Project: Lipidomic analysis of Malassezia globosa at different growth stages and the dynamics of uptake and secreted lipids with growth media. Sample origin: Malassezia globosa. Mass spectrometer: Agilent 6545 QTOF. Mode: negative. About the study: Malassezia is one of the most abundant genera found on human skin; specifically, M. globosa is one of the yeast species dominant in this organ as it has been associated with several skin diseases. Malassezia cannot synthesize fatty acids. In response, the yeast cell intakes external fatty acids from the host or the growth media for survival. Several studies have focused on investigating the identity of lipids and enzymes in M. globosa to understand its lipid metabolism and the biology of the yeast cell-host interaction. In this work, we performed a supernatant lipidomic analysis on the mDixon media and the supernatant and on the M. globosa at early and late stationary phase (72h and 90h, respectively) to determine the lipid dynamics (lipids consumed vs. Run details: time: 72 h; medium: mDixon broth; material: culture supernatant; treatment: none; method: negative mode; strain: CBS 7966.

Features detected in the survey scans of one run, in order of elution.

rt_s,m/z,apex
1622,500.309,1.0e3
1623,175.874,9.8e2
1623,515.357,9.8e2
1624,177.000,9.8e2
1624,157.015,2.0e3
1624,418.326,1.5e3
1624,112.006,1.0e3
1625,529.323,1.3e3
1625,163.004,1.3e3
1625,428.307,1.2e3
1625,413.309,9.1e2
1626,145.898,9.4e2
1626,128.998,1.2e3
1626,335.013,1.2e3
1626,491.321,1.2e3
1627,415.324,1.6e3
1627,118.997,1.2e3
1627,116.921,1.2e3
1627,505.319,1.7e3
1627,532.320,1.6e3
1627,558.332,1.2e3
1627,556.372,1.1e3
1627,490.319,1.9e3
1627,513.329,1.8e3
1627,503.321,1.6e3
1627,559.327,1.3e3
1628,463.320,1.5e3
1628,501.308,1.3e3
1628,105.017,1.7e3
1628,533.320,1.4e3
1629,157.015,2.1e3
1629,165.041,1.6e3
1629,530.321,1.9e3
1629,504.322,1.5e3
1629,246.065,9.4e2
1630,518.321,1.0e3
1630,560.330,9.3e2
1630,113.003,1.4e3
1631,129.003,1.3e3
1631,128.999,1.1e3
